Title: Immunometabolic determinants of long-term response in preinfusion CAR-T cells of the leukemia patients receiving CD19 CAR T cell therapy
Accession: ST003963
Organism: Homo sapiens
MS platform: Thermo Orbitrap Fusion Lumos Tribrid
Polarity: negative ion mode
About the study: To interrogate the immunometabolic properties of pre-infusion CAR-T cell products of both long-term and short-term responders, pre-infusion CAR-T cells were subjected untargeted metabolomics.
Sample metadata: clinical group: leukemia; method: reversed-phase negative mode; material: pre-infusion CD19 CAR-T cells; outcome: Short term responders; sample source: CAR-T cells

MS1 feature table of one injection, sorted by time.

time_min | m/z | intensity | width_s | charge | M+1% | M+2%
10.37 | 236.9963 | 5.5e4 | 8 | - | - | -
10.37 | 293.0042 | 5.5e4 | 53 | - | - | -
10.40 | 202.0487 | 1.5e5 | 6 | - | - | -
10.46 | 202.1023 | 2.6e5 | 5 | - | - | -
10.46 | 202.0419 | 2.1e5 | 6 | - | - | -
10.46 | 202.1190 | 1.8e5 | 2 | - | - | -
10.46 | 202.1089 | 1.7e5 | 5 | - | - | -
10.46 | 201.0734 | 7.4e4 | 7 | - | - | -
10.46 | 353.0243 | 6.5e4 | 11 | - | - | -
10.46 | 460.9873 | 6.1e4 | 33 | - | - | -
10.46 | 198.9841 | 6.0e4 | 20 | - | - | -
10.48 | 343.1407 | 4.0e5 | 2 | - | - | -
10.48 | 194.9068 | 1.8e5 | 3 | - | - | -
10.48 | 281.0039 | 7.4e4 | 56 | - | - | -
10.48 | 683.0330 | 7.0e4 | 18 | - | - | -
10.48 | 265.0105 | 6.8e4 | 44 | - | - | -
10.48 | 513.0367 | 6.6e4 | 8 | - | - | -
10.48 | 325.1846 | 6.6e4 | 13 | - | - | -
10.48 | 521.0250 | 6.6e4 | 28 | - | - | -
10.48 | 231.0057 | 6.1e4 | 64 | - | - | -
10.48 | 609.0182 | 6.1e4 | 7 | - | - | -
10.48 | 164.9970 | 6.0e4 | 49 | - | - | -
10.48 | 221.0038 | 6.0e4 | 24 | - | - | -
10.48 | 344.9807 | 5.8e4 | 7 | - | - | -
10.48 | 369.0362 | 5.8e4 | 25 | - | - | -
10.48 | 603.0101 | 5.7e4 | 3 | - | - | -
10.48 | 504.9934 | 5.6e4 | 4 | - | - | -
10.48 | 573.0195 | 5.5e4 | 11 | - | - | -
10.48 | 625.0131 | 5.2e4 | 5 | - | - | -
10.48 | 675.0477 | 5.1e4 | 6 | - | - | -
10.48 | 433.0294 | 5.1e4 | 32 | - | - | -
10.48 | 613.0127 | 5.1e4 | 7 | - | - | -
10.54 | 202.4759 | 1.7e5 | 6 | - | - | -
10.54 | 543.0473 | 5.6e4 | 14 | - | - | -
10.54 | 397.0302 | 5.5e4 | 17 | - | - | -
10.55 | 201.9993 | 1.3e5 | 5 | - | - | -
10.55 | 248.9971 | 5.8e4 | 20 | - | - | -
10.55 | 474.9838 | 5.1e4 | 13 | - | - | -
10.56 | 202.0550 | 2.4e5 | 6 | - | - | -
10.58 | 202.4723 | 1.5e5 | 7 | - | - | -
